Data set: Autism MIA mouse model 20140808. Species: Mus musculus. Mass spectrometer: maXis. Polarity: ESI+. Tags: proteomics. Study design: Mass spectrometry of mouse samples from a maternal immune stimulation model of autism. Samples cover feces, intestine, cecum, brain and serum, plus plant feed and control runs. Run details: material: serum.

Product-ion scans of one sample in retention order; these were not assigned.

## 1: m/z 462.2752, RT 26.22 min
strong (>30%): 416.974 437.307 441.926 462.278
medium (5-30%): 221.164 375.356 391.210 432.232 455.315 460.264

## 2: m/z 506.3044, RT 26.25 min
strong (>30%): 105.055 189.164 231.136 267.166 268.152 278.842 293.841 310.703 340.222 450.486

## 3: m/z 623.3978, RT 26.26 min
strong (>30%): 623.398
medium (5-30%): 191.152 259.154 426.772 434.795 482.071 574.766 601.353 604.869 609.106

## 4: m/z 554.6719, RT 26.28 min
strong (>30%): 158.089 201.095 295.227 304.687 333.242 352.195 477.767 507.183 531.818 554.672

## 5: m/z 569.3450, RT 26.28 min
strong (>30%): 237.139 285.204 288.150 341.008 346.949 379.103 426.739 506.306 567.343 569.346

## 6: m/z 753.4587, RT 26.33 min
strong (>30%): 147.099 184.077 331.162 350.853 597.478 722.225 727.450 733.932 751.168
medium (5-30%): 682.443

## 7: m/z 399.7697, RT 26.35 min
strong (>30%): 166.075 263.984 276.056 294.868 311.184 321.207 328.864 337.202 345.234 357.238

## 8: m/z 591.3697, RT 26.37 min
strong (>30%): 101.058 151.090 166.086 195.109 287.967 511.783 545.325 558.761 574.647 591.364

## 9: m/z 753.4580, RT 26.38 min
strong (>30%): 157.100 184.075 187.075 299.145 526.439 623.937 642.243 646.974 702.439 753.450

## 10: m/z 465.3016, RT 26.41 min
strong (>30%): 194.121 221.070 221.138 367.375 370.396 389.220 452.923 461.910 462.281 462.890

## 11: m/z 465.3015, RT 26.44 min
strong (>30%): 161.121 191.132 233.135 257.080 339.863 369.871 414.857 462.278 462.789 463.254

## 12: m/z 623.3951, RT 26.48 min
strong (>30%): 187.098 623.395
medium (5-30%): 159.146 194.116 202.117 242.154 267.843 296.194 584.566 599.019

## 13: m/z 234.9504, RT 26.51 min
strong (>30%): 148.014 152.944 170.959 176.127 192.949 197.972 198.937 199.921 200.943 203.088

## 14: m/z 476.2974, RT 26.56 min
strong (>30%): 175.118 266.815 269.149 271.159 283.175 303.684 381.681 443.214 472.855 476.294

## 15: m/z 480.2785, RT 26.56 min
strong (>30%): 239.133 391.663 402.185 421.235 467.758 471.429 476.954 477.293 477.795 478.775

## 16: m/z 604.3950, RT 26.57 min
strong (>30%): 133.088 146.092 191.121 249.172 267.160 275.162 318.714 526.804 568.798 601.857

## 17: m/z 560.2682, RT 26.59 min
strong (>30%): 124.079 172.089 194.105 211.137 227.808 242.166 476.820 484.562 546.635 560.264

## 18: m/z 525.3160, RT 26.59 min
strong (>30%): 140.106 180.078 232.153 238.148 456.066 480.997 485.929 501.953 511.284 525.322

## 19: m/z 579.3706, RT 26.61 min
strong (>30%): 129.090 579.373
medium (5-30%): 117.090 178.107 304.173 346.749 483.767 510.939 555.674 577.360

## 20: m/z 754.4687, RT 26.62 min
strong (>30%): 167.918 175.105 184.077 295.196 392.290 445.508 453.289 552.033 606.435 754.468

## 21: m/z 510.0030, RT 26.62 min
strong (>30%): 143.087 187.110 213.151 358.214 441.517 455.761 476.331 476.818 484.286 501.526

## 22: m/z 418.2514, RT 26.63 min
strong (>30%): 339.222 418.257
medium (5-30%): 113.993 180.111 215.132 246.870 321.215 351.870 371.230 399.781

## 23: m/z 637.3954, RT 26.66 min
strong (>30%): 146.054 297.187 504.213 538.270 600.241 614.984 623.356 634.356 637.396
medium (5-30%): 414.318

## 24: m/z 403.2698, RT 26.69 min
strong (>30%): 321.203 403.265
medium (5-30%): 262.274 295.216 310.787 335.875 364.886 385.704 394.079 401.234

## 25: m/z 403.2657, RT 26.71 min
strong (>30%): 403.267
medium (5-30%): 169.092 234.866 338.039 379.020 379.357 381.370 393.087 397.398 401.238

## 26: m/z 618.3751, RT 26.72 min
strong (>30%): 615.379 615.883
medium (5-30%): 133.088 304.183 407.815 452.687 580.538 585.377 594.845 616.384

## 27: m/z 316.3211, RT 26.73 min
strong (>30%): 316.323
medium (5-30%): 119.100 134.085 179.002 219.912 244.962 253.892 269.932 277.158 313.844

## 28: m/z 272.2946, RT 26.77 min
strong (>30%): 81.037 187.148 189.950 213.938 216.086 227.091 231.911 242.949 250.111 270.316

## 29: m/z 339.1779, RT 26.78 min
strong (>30%): 307.177 339.182
medium (5-30%): 136.953 142.935 159.962 234.967 242.906 283.029 310.770 337.240

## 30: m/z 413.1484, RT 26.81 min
strong (>30%): 163.018 221.064 245.073 313.148 332.143 337.206 388.906 396.907 411.194 411.224

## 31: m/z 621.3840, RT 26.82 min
strong (>30%): 191.133 199.123 203.139 432.757 475.072 501.334 555.223 601.352 618.035 621.376

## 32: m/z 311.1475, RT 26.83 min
strong (>30%): 311.150
medium (5-30%): 124.993 152.096 156.048 208.841 230.936 259.898 265.051 294.926 298.309

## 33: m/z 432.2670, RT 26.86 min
strong (>30%): 136.939 140.962 199.028 233.099 311.177 317.214 396.076 418.271 430.708 432.268

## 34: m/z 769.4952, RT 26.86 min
strong (>30%): 229.155 369.746 769.489
medium (5-30%): 158.097 211.144 222.150 288.710 337.211 423.243 628.252

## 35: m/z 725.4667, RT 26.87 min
strong (>30%): 242.157 428.314 701.993 725.459
medium (5-30%): 135.001 219.146 471.840 583.716 619.723 625.091

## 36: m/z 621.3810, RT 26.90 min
strong (>30%): 242.959 259.183 275.163 309.125 399.479 450.335 601.352 618.694 619.630 621.384

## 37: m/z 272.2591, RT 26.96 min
strong (>30%): 272.258
medium (5-30%): 194.055 198.016 204.920 206.148 214.917 234.930 255.063 262.913 269.182

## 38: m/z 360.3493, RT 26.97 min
strong (>30%): 131.068 208.918 255.209 264.029 311.152 320.112 326.280 329.146 346.886 360.345

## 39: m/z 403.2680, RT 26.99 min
strong (>30%): 403.268
medium (5-30%): 105.069 369.741 401.238
weak (<5%): 175.092 188.093 245.912 302.314 367.653 390.787

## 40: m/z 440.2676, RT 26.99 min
strong (>30%): 201.146 207.098 296.071 338.182 416.714 416.880 423.242 437.302 440.267
medium (5-30%): 300.905

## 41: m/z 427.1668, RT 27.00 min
strong (>30%): 171.102 186.126 271.087 332.241 347.208 386.846 417.193 424.249 424.763 425.253

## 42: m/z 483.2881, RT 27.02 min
strong (>30%): 120.919 228.189 231.139 254.124 261.107 398.811 415.816 442.879 481.287 483.286

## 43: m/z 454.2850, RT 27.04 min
strong (>30%): 59.897 157.066 403.263 431.975 432.765 438.863 441.245 451.779 451.936 454.285

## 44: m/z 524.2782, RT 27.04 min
strong (>30%): 123.086 191.058 191.124 249.161 270.148 431.271 432.348 459.184 489.495 491.939

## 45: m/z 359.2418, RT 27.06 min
strong (>30%): 264.916 359.246
medium (5-30%): 204.107 251.072 271.058 287.860 305.879 308.906 320.154 357.270

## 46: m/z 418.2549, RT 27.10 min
strong (>30%): 418.251
medium (5-30%): 172.121 233.081 326.360 390.866 412.754 415.186 415.242 415.913 416.244

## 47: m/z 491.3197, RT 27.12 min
strong (>30%): 207.055 270.191 317.955 352.874 471.296 471.758 491.317
medium (5-30%): 144.062 225.136 488.945

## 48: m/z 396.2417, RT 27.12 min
strong (>30%): 396.240
medium (5-30%): 159.141 177.108 212.921 253.820 339.219 347.353 354.924 358.240 362.876

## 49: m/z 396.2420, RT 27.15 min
strong (>30%): 319.189 396.237
medium (5-30%): 165.098 194.124 283.175 300.139 321.214 337.202 353.049 393.226

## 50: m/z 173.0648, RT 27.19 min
strong (>30%): 86.055 115.972 133.003 133.072 134.949 150.985 152.092 152.957 156.956 173.061

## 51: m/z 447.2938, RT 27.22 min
strong (>30%): 447.291
medium (5-30%): 101.055 275.139 321.215 340.094 344.874 348.139 377.969 408.776 445.268

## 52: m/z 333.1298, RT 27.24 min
strong (>30%): 294.921 333.127
medium (5-30%): 196.052 220.057 265.110 265.920 267.928 275.172 279.015 303.881

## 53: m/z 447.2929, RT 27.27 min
strong (>30%): 447.293
medium (5-30%): 116.088 176.997 182.069 244.803 400.266 402.964 419.178 428.853 445.306

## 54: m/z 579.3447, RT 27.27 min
strong (>30%): 231.145 273.154 307.871 337.196 345.124 421.750 522.264 538.298 577.346 579.349

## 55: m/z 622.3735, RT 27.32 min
strong (>30%): 133.083 173.095 245.165 279.172 362.843 488.067 554.727 557.334 558.997 622.373

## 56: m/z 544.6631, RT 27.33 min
strong (>30%): 225.139 273.825 290.199 321.693 490.794 509.269 522.306 530.454 542.673 544.665

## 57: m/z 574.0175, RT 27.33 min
strong (>30%): 571.357 571.853 571.864
medium (5-30%): 177.107 179.122 235.153 247.155 499.844 537.747 572.347

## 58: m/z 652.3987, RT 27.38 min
strong (>30%): 133.088 159.137 197.128 260.163 280.175 348.213 492.782 562.995 650.058 652.390

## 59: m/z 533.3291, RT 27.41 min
strong (>30%): 189.106 215.774 310.184 331.129 464.486 498.492 520.547 530.995 531.323 533.330

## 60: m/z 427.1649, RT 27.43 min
strong (>30%): 151.085 209.043 227.059 228.063 245.069 313.131 424.245 425.234 427.163
medium (5-30%): 419.202

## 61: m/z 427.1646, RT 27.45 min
strong (>30%): 227.058 245.072 331.140 427.166
medium (5-30%): 209.042 248.956 263.083 313.143 418.230 425.247

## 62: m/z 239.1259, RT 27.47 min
strong (>30%): 236.969 239.122
medium (5-30%): 134.941 158.925 188.107 189.038 191.983 209.111 212.040 227.955

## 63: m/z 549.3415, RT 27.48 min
strong (>30%): 549.338
medium (5-30%): 139.079 186.105 187.091 189.112 202.123 246.143 352.688 411.281 529.144

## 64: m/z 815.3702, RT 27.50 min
strong (>30%): 184.077 427.165 428.170 445.169 447.186 813.529 815.373
medium (5-30%): 332.153 455.273 591.698

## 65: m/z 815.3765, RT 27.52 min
strong (>30%): 184.071 331.144 427.165 427.212 428.156 445.174 685.177 811.496 815.367
medium (5-30%): 412.277

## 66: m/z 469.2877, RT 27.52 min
strong (>30%): 133.090 263.084 290.155 331.142 371.269 426.501 427.166 449.934 457.937 469.285

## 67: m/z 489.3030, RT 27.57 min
strong (>30%): 157.103 177.115 188.099 200.129 296.680 383.159 467.947 472.254 487.302 489.307

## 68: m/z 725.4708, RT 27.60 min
strong (>30%): 147.099 352.908 725.463
medium (5-30%): 177.106 292.180 525.760 547.081 557.544 616.070 630.431

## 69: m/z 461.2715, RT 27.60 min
strong (>30%): 159.010 187.148 254.311 303.223 374.205 435.524 440.264 448.248 459.297 461.267

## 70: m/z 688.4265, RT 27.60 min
strong (>30%): 160.148 175.118 177.114 233.169 249.175 275.169 305.197 425.265 478.958 688.431

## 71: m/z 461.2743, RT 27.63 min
strong (>30%): 159.146 190.139 224.108 283.076 345.200 359.306 392.838 416.832 442.916 461.276

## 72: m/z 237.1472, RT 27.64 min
strong (>30%): 154.952 170.925 178.946 179.103 189.007 217.938 223.092 227.062 234.950 237.147

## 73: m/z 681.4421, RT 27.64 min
strong (>30%): 681.442
medium (5-30%): 133.082 140.113 187.121 201.118 235.152 272.187 279.843 530.742 644.398

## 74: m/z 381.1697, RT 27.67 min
strong (>30%): 381.168
medium (5-30%): 83.965 114.034 202.052 235.162 269.923 301.019 342.246 350.026 360.377

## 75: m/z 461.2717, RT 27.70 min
strong (>30%): 403.274 442.918 461.269
medium (5-30%): 117.056 140.099 223.132 275.133 301.174 337.191 429.249

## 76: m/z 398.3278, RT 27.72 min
strong (>30%): 398.324
medium (5-30%): 154.937 162.962 163.012 255.156 321.199 337.204 339.217 341.857 396.734

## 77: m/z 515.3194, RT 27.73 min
strong (>30%): 239.162 264.162 491.282 491.790 512.800 513.312 515.312
medium (5-30%): 244.813 309.156 512.306

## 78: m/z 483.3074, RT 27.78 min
strong (>30%): 138.098 188.151 310.914 328.861 352.848 419.846 436.887 470.916 480.300 483.304

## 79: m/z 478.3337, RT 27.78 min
strong (>30%): 94.069 169.082 223.137 254.156 395.807 455.259 460.762 465.250 475.815 476.799

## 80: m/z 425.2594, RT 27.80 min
strong (>30%): 425.259
medium (5-30%): 133.081 216.046 221.061 247.155 267.179 282.891 373.394 409.299 422.923

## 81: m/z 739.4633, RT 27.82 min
strong (>30%): 119.074 133.086 229.163 249.175 347.238 364.894 386.936 597.482 739.453
medium (5-30%): 271.172

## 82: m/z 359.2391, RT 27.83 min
strong (>30%): 118.082 123.977 159.056 272.891 290.907 321.874 338.182 338.702 357.219 359.241

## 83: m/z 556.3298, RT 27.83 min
strong (>30%): 158.091 207.791 260.792 505.948 507.470 533.277 535.350 553.949 554.591 556.331

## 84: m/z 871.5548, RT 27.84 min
strong (>30%): 290.683 785.320 829.110 871.562
medium (5-30%): 191.160 205.145 406.833 635.790 689.969 730.665

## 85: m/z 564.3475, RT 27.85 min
strong (>30%): 145.123 184.075 234.146 238.138 376.895 439.914 493.917 544.339 549.986 564.341

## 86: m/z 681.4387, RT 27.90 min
strong (>30%): 198.138 681.440
medium (5-30%): 270.152 300.202 315.200 361.235 398.752 475.658 510.140 679.436

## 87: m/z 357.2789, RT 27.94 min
strong (>30%): 67.976 131.093 135.133 191.108 213.921 229.992 251.100 300.891 329.807 331.387

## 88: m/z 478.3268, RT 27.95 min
strong (>30%): 148.075 175.113 195.051 215.144 238.142 440.323 455.264 474.986 476.286 476.797

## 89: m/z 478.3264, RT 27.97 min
strong (>30%): 173.126 191.121 198.784 208.126 304.159 432.901 441.311 475.292 476.309 476.800

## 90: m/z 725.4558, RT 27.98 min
strong (>30%): 133.089 134.094 242.163 356.228 395.264 561.352 630.753 686.718 723.434 725.446

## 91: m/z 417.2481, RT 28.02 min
strong (>30%): 101.081 209.111 256.008 287.121 321.216 371.319 380.149 387.856 397.042 404.210

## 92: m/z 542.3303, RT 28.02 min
strong (>30%): 173.103 225.133 302.179 448.741 451.931 498.993 509.998 539.315 540.301 542.328

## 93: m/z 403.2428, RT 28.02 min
strong (>30%): 133.091 229.141 243.161 384.289 385.213 401.246 403.248
medium (5-30%): 103.082 364.993 401.202

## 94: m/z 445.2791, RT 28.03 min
strong (>30%): 230.146 281.038 304.166 350.886 399.793 402.246 426.821 427.917 433.256 443.768

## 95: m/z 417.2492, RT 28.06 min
strong (>30%): 135.087 210.993 291.902 314.367 331.181 359.234 389.295 396.844 408.789 417.252

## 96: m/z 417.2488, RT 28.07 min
strong (>30%): 135.084 223.147 268.143 300.915 314.829 319.969 321.210 339.215 359.240 394.408

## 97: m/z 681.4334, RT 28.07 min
strong (>30%): 319.204 679.434 681.431
medium (5-30%): 147.126 170.827 192.133 237.167 351.885 499.657 637.863

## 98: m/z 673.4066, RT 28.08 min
strong (>30%): 103.073 208.124 219.161 252.166 279.178 584.855 643.434 652.373 664.757 673.398

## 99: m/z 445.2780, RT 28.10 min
strong (>30%): 115.108 134.090 177.118 223.135 251.112 357.209 364.655 441.287 442.512 445.279

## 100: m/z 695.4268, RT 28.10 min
strong (>30%): 245.149 252.169 414.282 452.045 579.017 671.413 695.417
medium (5-30%): 244.163 325.218 594.449
